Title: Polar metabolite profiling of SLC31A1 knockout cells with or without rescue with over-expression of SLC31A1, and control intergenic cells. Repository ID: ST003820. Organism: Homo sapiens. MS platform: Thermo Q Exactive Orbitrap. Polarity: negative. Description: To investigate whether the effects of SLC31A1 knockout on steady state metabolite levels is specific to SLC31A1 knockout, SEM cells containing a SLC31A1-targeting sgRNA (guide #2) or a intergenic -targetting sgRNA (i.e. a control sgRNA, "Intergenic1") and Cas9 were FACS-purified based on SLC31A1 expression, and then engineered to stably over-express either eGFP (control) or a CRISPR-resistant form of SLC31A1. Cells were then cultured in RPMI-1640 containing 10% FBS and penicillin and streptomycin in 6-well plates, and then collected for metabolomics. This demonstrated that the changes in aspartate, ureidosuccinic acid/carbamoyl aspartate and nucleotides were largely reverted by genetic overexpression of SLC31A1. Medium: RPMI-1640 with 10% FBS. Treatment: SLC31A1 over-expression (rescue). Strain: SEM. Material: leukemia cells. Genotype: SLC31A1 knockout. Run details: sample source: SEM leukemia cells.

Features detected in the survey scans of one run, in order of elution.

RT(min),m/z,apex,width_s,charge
8.87,329.028,5.4e5,8,-
8.87,202.036,5.4e5,10,-
8.87,89.013,5.3e5,8,-
8.87,144.030,5.3e5,13,-
8.87,157.014,5.3e5,10,-
8.87,359.975,5.0e5,4,-
8.87,317.067,4.8e5,3,-
8.87,246.062,4.7e5,8,-
8.87,175.036,4.7e5,6,-
8.87,383.047,4.6e5,8,-
8.87,249.061,4.6e5,3,-
8.87,367.105,4.4e5,10,-
8.87,373.082,4.3e5,10,-
8.87,427.940,4.3e5,22,-
8.87,231.972,4.2e5,3,-
8.87,308.990,4.1e5,8,-
8.87,254.078,3.7e5,10,-
8.87,184.025,3.6e5,13,-
8.87,350.031,3.3e5,8,-
8.87,290.052,3.1e5,11,-
8.87,350.053,3.0e5,6,-
8.87,311.017,2.9e5,5,-
8.87,281.997,2.9e5,5,-
8.87,389.986,2.9e5,10,-
8.87,260.058,2.8e5,3,-
8.87,359.997,2.7e5,5,-
8.87,323.062,2.7e5,6,-
8.87,549.176,2.6e5,8,-
8.89,349.058,1.3e6,6,-
8.89,306.064,7.7e5,6,1
8.89,331.051,5.2e5,10,-
8.90,268.018,2.9e6,6,-
8.90,292.084,2.3e6,4,1
8.90,361.022,2.2e6,7,1
8.90,165.033,1.8e6,5,-
8.90,291.017,1.2e6,6,-
8.90,169.025,1.1e6,8,-
8.90,282.993,1.0e6,8,-
8.90,303.016,1.0e6,6,-
8.90,299.025,9.1e5,4,-
8.90,142.999,7.7e5,13,-
8.90,586.992,7.6e5,6,1
8.90,184.986,7.5e5,10,-
8.90,291.036,7.2e5,5,-
8.90,220.993,6.2e5,8,-
8.90,270.014,5.8e5,6,-
8.90,127.999,5.6e5,32,-
8.90,164.984,5.6e5,11,-
8.90,187.005,5.3e5,6,-
8.90,348.062,4.6e5,4,-
8.90,366.073,4.2e5,7,-
8.90,274.057,4.2e5,8,-
8.90,130.957,4.2e5,16,-
8.90,147.018,4.1e5,6,-
8.90,324.865,4.1e5,6,-
8.90,365.072,4.1e5,3,-
8.90,152.996,3.9e5,14,-
8.90,291.088,3.7e5,3,-
8.90,233.011,3.1e5,5,-
8.90,322.980,3.1e5,5,-
8.90,350.090,2.9e5,3,-
8.90,559.971,2.8e5,8,-
8.90,275.021,2.7e5,6,-
8.90,242.031,2.7e5,5,-
8.90,278.020,2.6e5,3,-
8.90,261.006,2.6e5,5,-
8.92,363.038,2.9e6,13,-
8.92,305.032,2.6e6,5,-
8.92,333.027,2.4e6,8,1
8.92,367.069,2.1e6,6,1
8.92,352.093,1.6e6,5,-
8.92,331.011,7.4e5,5,-
8.92,332.031,6.9e5,8,-
8.92,263.021,5.1e5,7,-
8.92,336.073,4.8e5,10,-
8.92,448.019,4.7e5,6,-
8.92,360.025,4.2e5,7,-
8.92,393.079,4.1e5,5,-
8.92,328.896,3.6e5,3,-
8.92,290.020,3.4e5,5,-
8.92,297.095,3.4e5,3,-
8.92,293.032,3.2e5,4,-
8.92,383.100,3.1e5,4,-
8.92,261.042,2.7e5,5,-
8.92,457.027,2.6e5,3,-
8.92,349.022,3.4e6,6,1
8.92,323.043,3.3e6,5,1
8.92,138.014,2.9e6,8,-
8.92,279.053,2.0e6,5,1
8.92,132.900,2.0e6,17,-
8.92,306.051,1.9e6,5,-
8.92,162.839,1.8e6,14,-
8.92,341.036,1.5e6,7,1
8.92,160.842,1.5e6,32,-
8.92,350.041,1.3e6,5,-
8.92,378.036,1.2e6,5,-
8.92,348.025,1.2e6,4,-
8.92,443.048,1.1e6,11,1
8.92,84.009,1.1e6,38,-
8.92,190.040,1.1e6,14,-
8.92,199.036,1.0e6,6,-
8.92,322.046,1.0e6,4,-
8.92,395.064,1.0e6,4,-
8.92,321.027,9.9e5,5,-
8.92,279.016,9.6e5,4,-
8.92,196.025,9.5e5,10,-
8.92,263.058,9.4e5,4,-
8.92,325.059,9.1e5,6,-
8.92,366.037,9.0e5,4,-
8.92,139.022,8.5e5,11,-
8.92,304.036,8.0e5,5,-
8.92,323.026,7.9e5,5,-
8.92,291.053,6.9e5,14,-
8.92,371.046,6.0e5,6,-
8.92,142.014,5.8e5,24,-
8.92,345.068,5.2e5,11,-
8.92,138.890,5.2e5,10,-
8.92,235.026,5.1e5,7,-
8.92,275.041,4.9e5,8,-
8.92,442.052,4.7e5,12,-
8.92,148.994,4.5e5,6,-
8.92,382.992,4.3e5,4,-
8.92,405.096,4.2e5,5,-
8.92,278.057,4.1e5,6,-
8.92,413.037,4.0e5,3,-
8.92,293.068,3.9e5,5,-
8.92,295.048,3.9e5,5,-
8.92,357.068,3.9e5,8,-
8.92,289.037,3.7e5,6,-
8.92,245.958,3.3e5,7,-
8.92,283.022,3.1e5,6,-
8.92,339.039,2.9e5,7,-
8.92,324.062,2.8e5,3,-
8.92,302.020,2.7e5,3,-
8.92,292.964,2.7e5,6,-
8.92,556.982,2.5e5,6,-
8.92,249.042,2.5e5,6,-
8.92,291.008,2.5e5,16,-
8.94,264.041,1.2e6,13,-
8.94,383.064,1.1e6,11,-
8.94,390.014,3.1e5,8,-
8.95,418.009,2.6e6,13,1
8.95,165.033,1.4e6,11,-
8.95,512.992,1.2e6,13,-
8.95,369.013,8.9e5,13,1
8.95,664.118,8.5e5,14,1
8.95,418.112,4.6e5,7,-
8.95,382.068,3.6e5,10,-
8.95,123.009,3.3e5,10,-
8.97,422.040,1.2e6,10,-
8.97,399.095,2.8e5,6,-
8.98,368.088,3.3e6,9,-
8.98,195.811,2.7e6,10,-
8.98,199.805,1.9e6,11,-
8.98,256.095,9.3e5,8,-
8.98,222.999,9.2e5,10,-
8.98,331.088,8.8e5,7,-
8.98,327.057,8.6e5,8,-
8.98,359.047,6.3e5,12,-
8.98,100.004,5.3e5,24,-
8.98,519.102,4.0e5,12,-
8.98,224.996,3.1e5,11,-
8.99,422.144,8.6e5,8,1
8.99,373.045,6.2e5,9,-
9.00,139.984,2.7e6,14,-
9.00,318.096,2.4e6,8,1
9.00,274.038,1.1e6,10,-
9.00,197.022,7.7e5,10,-
9.00,211.001,5.7e5,13,-
9.00,201.802,5.1e5,8,-
9.00,84.770,4.2e5,8,-
9.00,349.039,4.2e5,13,-
9.00,216.992,3.6e5,77,-
9.00,446.021,3.4e5,13,-
9.02,353.071,6.9e5,8,-
9.03,187.022,9.7e5,10,-
9.03,355.058,9.0e5,13,-
9.03,334.058,5.0e5,13,-
9.03,289.029,4.5e5,43,-
9.03,131.054,3.7e5,11,-
9.05,339.057,8.4e5,12,-
9.05,685.133,2.5e5,18,-
9.06,72.993,1.6e6,30,-
9.06,92.048,7.0e5,13,-
9.06,184.955,4.4e5,10,-
9.06,192.040,3.0e5,11,-
9.07,264.966,6.7e5,8,-
9.08,89.024,3.4e6,16,-
9.08,198.934,8.6e5,18,-
9.08,381.085,8.5e5,10,1
9.08,368.036,3.0e5,7,-
9.08,296.888,3.0e5,7,-
9.08,407.064,2.5e5,4,-
9.10,355.918,1.4e6,9,1
9.10,377.054,6.6e5,10,-
9.10,366.085,6.4e5,10,-
9.10,521.026,3.0e5,7,-
9.11,76.970,2.0e6,11,-
9.11,346.992,1.8e6,9,1
9.11,136.040,5.5e5,59,-
